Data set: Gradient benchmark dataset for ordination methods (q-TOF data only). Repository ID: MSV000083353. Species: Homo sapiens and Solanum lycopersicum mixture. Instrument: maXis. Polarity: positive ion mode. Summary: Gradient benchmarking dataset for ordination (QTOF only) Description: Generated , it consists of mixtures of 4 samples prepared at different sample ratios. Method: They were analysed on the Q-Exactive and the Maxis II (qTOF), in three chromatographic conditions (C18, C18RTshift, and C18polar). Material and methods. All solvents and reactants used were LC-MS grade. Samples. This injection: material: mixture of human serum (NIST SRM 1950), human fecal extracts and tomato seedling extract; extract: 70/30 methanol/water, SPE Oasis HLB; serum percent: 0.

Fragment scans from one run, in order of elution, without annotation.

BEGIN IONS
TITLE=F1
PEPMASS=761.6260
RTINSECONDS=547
377.2667 70
378.2703 17
379.2812 30
380.2854 6
401.2664 6
402.2702 7
405.2982 100
406.3012 25
407.3046 3
END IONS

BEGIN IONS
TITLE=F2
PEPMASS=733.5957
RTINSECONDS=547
377.2660 100
378.2696 24
379.2802 24
380.2841 4
END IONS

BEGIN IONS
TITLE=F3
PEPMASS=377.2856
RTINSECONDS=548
95.0477 70
95.0875 100
105.0675 54
129.0694 58
134.9956 52
135.1134 81
140.9843 59
143.0855 70
295.2621 99
334.1588 69
END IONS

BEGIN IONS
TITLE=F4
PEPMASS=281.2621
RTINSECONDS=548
91.0530 56
95.0851 100
105.0699 86
107.0864 72
109.1009 94
119.0852 99
121.1002 69
133.1004 97
147.1176 76
161.1329 51
END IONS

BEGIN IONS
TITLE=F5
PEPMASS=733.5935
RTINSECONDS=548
319.2606 7
377.2663 100
378.2698 23
379.2805 22
380.2856 3
END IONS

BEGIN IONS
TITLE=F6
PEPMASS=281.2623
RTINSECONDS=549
91.0537 59
95.0852 97
105.0700 90
107.0854 77
109.1000 100
119.0845 85
121.1013 47
133.1006 76
147.1175 79
161.1336 48
END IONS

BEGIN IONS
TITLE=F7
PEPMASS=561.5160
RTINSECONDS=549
95.0847 37
109.1005 49
121.1007 32
133.1009 39
147.1166 49
149.1320 37
161.1322 42
175.1476 45
245.2270 100
263.2374 87
END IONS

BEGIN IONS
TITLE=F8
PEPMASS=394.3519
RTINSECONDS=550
86.0956 66
93.0696 12
95.0840 25
105.0687 12
107.0849 11
109.1002 18
119.0852 14
121.1002 13
132.1016 100
133.1016 25
END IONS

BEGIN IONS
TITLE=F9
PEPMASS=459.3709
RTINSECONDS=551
109.1005 9
149.0973 19
163.1118 9
165.0913 100
166.0962 9
175.1114 10
177.0928 21
191.1081 15
203.1060 12
205.1228 30
END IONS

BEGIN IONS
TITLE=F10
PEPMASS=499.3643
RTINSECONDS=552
120.0783 35
132.9592 36
140.0709 100
166.0561 42
205.9892 36
232.0171 35
406.2277 42
481.3214 49
497.2363 38
497.3575 40
END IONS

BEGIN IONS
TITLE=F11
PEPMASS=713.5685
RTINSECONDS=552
177.0572 12
247.2419 6
265.2592 4
339.2887 8
357.2407 46
358.2464 10
359.2550 5
379.2809 100
380.2854 31
403.2748 4
END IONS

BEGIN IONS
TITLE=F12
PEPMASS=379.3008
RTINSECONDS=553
131.0027 19
135.1152 17
149.0122 35
167.0226 44
223.0296 16
223.0514 32
339.2217 100
340.2238 51
357.2285 40
358.2284 31
END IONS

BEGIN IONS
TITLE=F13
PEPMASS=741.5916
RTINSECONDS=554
247.2424 24
265.2525 63
339.2893 43
379.2799 46
380.2849 32
388.2739 56
388.7754 25
413.2188 100
414.2232 24
415.2149 39
END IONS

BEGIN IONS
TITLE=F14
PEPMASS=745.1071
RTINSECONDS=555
210.1287 14
303.2661 20
339.2216 17
379.2840 24
388.2734 41
388.7760 24
403.2799 100
404.2853 28
741.5649 15
742.5644 15
END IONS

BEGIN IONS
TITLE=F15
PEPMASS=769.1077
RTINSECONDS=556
210.1277 34
303.2685 17
359.2255 18
370.2632 17
377.2375 20
400.2748 100
400.7768 56
403.2817 28
404.2856 18
766.5662 21
END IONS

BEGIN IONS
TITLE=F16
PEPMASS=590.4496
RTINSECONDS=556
189.1232 30
198.1293 23
210.1282 66
219.1345 20
359.2253 100
377.2362 96
378.2427 25
400.2704 48
401.2354 51
419.2478 35
END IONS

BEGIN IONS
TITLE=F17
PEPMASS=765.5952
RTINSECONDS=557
210.1296 7
303.2704 8
359.2275 5
377.2339 8
387.3038 4
400.2737 17
400.7754 7
403.2827 100
404.2855 26
405.2847 5
END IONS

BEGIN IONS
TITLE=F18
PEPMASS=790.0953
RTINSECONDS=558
285.2572 35
303.2673 100
375.1981 34
395.2123 36
403.2821 46
404.2851 60
405.2899 54
406.2931 33
437.2188 70
439.2185 32
END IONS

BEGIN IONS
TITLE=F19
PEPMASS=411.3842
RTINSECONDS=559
109.1012 78
121.1002 79
135.1162 64
147.1179 66
161.1318 87
175.1488 100
189.1646 84
191.1787 66
203.1815 98
243.2115 56
END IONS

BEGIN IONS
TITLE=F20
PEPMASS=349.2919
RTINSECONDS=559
109.0647 3
123.0794 13
179.1433 100
180.1470 10
193.1595 3
END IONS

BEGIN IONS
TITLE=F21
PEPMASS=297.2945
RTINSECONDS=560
93.0690 65
95.0850 57
97.0639 46
97.1011 30
107.0854 84
109.1007 45
111.0804 29
121.1009 98
135.1163 100
149.1319 42
END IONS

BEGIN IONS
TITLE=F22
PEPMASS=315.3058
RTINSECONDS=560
93.0686 40
95.0849 45
97.0654 33
107.0848 94
109.1011 49
121.1006 96
135.1166 100
149.1332 62
191.1807 31
247.2430 44
END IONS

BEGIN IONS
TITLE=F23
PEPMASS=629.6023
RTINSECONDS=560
121.1005 9
135.1166 12
149.1322 13
163.1486 11
247.2427 78
248.2463 15
265.2532 84
266.2565 19
297.2796 100
298.2820 21
END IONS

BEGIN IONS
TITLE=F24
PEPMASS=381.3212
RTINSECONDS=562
93.0697 46
95.0846 60
107.0846 44
109.1016 44
121.1003 100
131.0855 59
135.1163 47
145.1008 71
159.1168 42
285.2580 60
END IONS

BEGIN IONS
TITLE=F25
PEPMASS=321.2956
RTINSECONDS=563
93.0698 43
95.0852 87
105.0695 56
107.0844 47
109.1008 100
113.0591 52
121.1013 54
131.0851 62
133.1006 63
145.1017 49
END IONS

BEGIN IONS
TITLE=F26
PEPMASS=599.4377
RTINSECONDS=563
187.0266 21
283.0481 20
303.2683 46
321.2792 100
322.2834 25
375.1992 29
395.2086 19
437.2192 51
438.2259 20
439.2173 24
END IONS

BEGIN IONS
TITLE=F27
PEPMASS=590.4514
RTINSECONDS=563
210.1279 94
219.0163 20
219.1329 56
321.2794 50
359.2266 91
377.2371 100
378.2397 31
400.2729 43
401.2354 59
419.2475 25
END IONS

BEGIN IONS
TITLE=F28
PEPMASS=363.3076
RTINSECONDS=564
91.0536 43
93.0696 42
95.0848 43
105.0695 51
121.1006 100
131.0849 56
135.1160 43
145.1004 75
159.1170 49
285.2564 66
END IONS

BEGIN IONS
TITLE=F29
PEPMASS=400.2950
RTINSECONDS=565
95.0837 32
98.9731 34
121.1017 22
131.0884 23
133.1011 21
321.2768 54
335.2267 33
359.2256 100
377.2357 87
378.2417 23
END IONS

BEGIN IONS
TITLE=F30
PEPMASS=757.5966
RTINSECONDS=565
377.2671 25
378.2700 5
403.2823 100
404.2850 26
405.2901 4
END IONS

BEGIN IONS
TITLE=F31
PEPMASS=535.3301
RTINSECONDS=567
149.1342 55
217.1330 79
219.1402 55
247.1738 69
257.0733 62
257.2258 62
311.2207 100
359.2299 75
491.3192 53
533.3702 84
END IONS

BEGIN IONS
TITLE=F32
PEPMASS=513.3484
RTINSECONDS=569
119.0815 7
189.1637 9
197.0811 100
198.0818 12
221.1115 7
237.1110 8
249.1125 11
256.2645 33
283.2605 32
317.2486 8
END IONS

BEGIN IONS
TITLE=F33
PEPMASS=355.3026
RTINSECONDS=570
95.0485 40
113.0593 100
114.0622 7
277.2530 41
278.2575 8
295.2642 18
296.2671 4
END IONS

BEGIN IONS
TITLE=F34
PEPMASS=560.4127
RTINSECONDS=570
95.0487 11
113.0593 12
183.0319 12
187.0273 10
197.0477 16
209.0843 12
277.2534 100
278.2572 21
295.2635 23
309.1709 11
END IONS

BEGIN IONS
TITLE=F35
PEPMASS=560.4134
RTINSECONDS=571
95.0479 9
113.0597 18
173.0113 15
183.0327 13
187.0263 13
197.0476 19
209.0836 10
277.2525 100
278.2567 20
295.2637 28
END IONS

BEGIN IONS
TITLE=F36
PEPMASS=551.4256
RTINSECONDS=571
113.0580 100
201.0080 33
206.1254 45
215.1322 44
219.0176 44
224.1377 39
295.2623 54
351.2205 83
369.2309 78
374.2556 31
END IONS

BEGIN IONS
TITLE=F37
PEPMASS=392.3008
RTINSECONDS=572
95.0852 4
108.0431 14
110.0594 7
136.0390 100
137.0419 6
138.0549 4
154.0501 12
348.2889 5
374.2696 17
375.2734 4
END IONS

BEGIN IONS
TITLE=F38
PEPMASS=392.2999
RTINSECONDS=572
108.0440 17
110.0593 7
136.0390 100
137.0424 7
154.0500 10
239.2374 4
348.2900 5
374.2689 16
375.2742 4
END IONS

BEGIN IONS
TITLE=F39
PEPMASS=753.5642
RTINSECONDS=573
377.2660 100
378.2711 22
399.2505 60
400.2541 16
403.2824 5
END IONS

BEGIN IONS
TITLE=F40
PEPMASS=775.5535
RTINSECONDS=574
377.2664 4
392.2817 9
395.2779 9
396.2847 4
399.2512 100
400.2543 25
401.2602 4
403.2806 26
END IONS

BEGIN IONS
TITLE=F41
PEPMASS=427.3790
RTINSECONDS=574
145.1017 37
147.1174 35
161.1331 44
175.1483 66
177.1629 39
187.1496 42
189.1641 100
201.1638 87
215.1802 71
409.3452 41
END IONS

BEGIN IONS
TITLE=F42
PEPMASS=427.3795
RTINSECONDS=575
147.1161 35
159.1172 32
161.1322 30
175.1474 57
177.1649 31
187.1487 33
189.1644 51
201.1639 100
215.1795 55
409.3466 34
END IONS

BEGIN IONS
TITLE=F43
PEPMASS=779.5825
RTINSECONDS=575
392.2784 4
395.2740 4
399.2508 65
400.2552 17
401.2602 3
403.2818 100
404.2840 22
405.2913 8
END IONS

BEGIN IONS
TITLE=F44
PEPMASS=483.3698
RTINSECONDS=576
135.1190 17
150.1017 19
171.0780 25
175.1474 15
201.1662 19
203.1405 20
335.2626 18
465.3351 100
466.3390 37
481.3640 25
END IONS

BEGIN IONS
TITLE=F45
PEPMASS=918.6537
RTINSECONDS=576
319.2428 6
337.2536 22
338.2567 5
357.2803 5
490.2960 100
491.2981 32
492.3040 6
508.3056 12
526.3158 6
846.5637 5
END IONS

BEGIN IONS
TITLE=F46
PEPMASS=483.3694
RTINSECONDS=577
149.0953 44
175.1484 35
189.1664 34
191.1817 28
277.1747 31
335.2587 58
409.3423 41
465.3322 100
466.3371 76
481.3708 69
END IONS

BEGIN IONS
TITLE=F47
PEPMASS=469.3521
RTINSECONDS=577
133.1021 19
175.1474 17
177.1669 13
187.1452 12
188.0670 17
203.1780 14
213.0901 100
214.0927 16
215.1816 26
409.3429 11
END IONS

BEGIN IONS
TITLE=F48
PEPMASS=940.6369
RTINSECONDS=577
147.1185 40
165.0891 30
209.1338 32
419.2786 37
485.3570 100
486.3698 36
548.2880 33
561.3047 29
END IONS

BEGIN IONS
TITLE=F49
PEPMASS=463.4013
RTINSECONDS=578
149.0969 14
165.0912 100
166.0955 10
177.0911 18
191.1073 17
203.1069 13
205.1235 29
219.1393 11
231.1384 10
427.3564 12
END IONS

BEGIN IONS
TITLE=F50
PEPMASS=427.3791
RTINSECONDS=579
137.0962 8
149.0956 14
163.1117 10
165.0912 100
166.0935 9
177.0921 15
191.1069 18
203.1074 13
205.1230 19
219.1378 7
END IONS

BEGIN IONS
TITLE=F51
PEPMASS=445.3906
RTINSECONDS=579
149.0953 17
163.1125 11
165.0912 100
166.0938 11
177.0909 20
191.1067 20
203.1059 14
205.1227 30
219.1368 10
231.1361 9
END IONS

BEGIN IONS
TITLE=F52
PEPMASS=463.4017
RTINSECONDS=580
149.0967 12
163.1119 9
165.0910 100
166.0944 11
177.0913 14
191.1069 17
203.1065 12
205.1224 24
219.1389 8
427.3566 12
END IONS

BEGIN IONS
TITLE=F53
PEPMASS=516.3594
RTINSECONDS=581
132.0438 7
134.0593 26
135.0623 4
160.0393 42
161.0416 5
178.0498 100
179.0530 12
196.0605 15
238.0709 42
239.0761 6
END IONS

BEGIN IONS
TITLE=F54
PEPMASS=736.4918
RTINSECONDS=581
162.0219 22
165.0909 56
166.0925 7
179.0490 77
180.0515 6
233.0606 29
291.0665 4
308.0916 100
309.0967 16
381.2969 9
END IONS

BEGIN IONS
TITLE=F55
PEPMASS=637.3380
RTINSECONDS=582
177.0544 18
239.0517 7
337.0231 46
338.0251 7
393.0855 43
469.1163 13
525.1791 43
526.1843 9
581.2427 100
582.2463 39
END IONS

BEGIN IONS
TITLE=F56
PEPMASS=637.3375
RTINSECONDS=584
147.1169 12
337.0237 50
393.0864 50
394.0918 8
469.1185 9
525.1807 46
526.1819 15
581.2422 100
582.2458 30
583.2536 5
END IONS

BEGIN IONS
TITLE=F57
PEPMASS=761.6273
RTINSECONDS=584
381.2975 49
382.3016 10
403.2817 100
404.2850 26
END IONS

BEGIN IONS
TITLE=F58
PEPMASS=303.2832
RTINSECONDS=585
95.0283 10
95.0487 100
95.0838 14
105.0695 14
109.1018 9
119.0871 11
121.0653 11
121.0998 20
143.0863 10
147.1193 10
END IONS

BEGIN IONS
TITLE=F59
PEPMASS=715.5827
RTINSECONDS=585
335.2561 100
336.2596 23
403.2820 30
404.2853 7
END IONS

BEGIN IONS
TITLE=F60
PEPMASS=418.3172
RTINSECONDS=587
136.0388 100
152.0340 34
154.0490 19
180.0286 9
204.0677 9
218.0806 15
232.0964 15
250.1063 10
264.1246 12
400.2858 14
END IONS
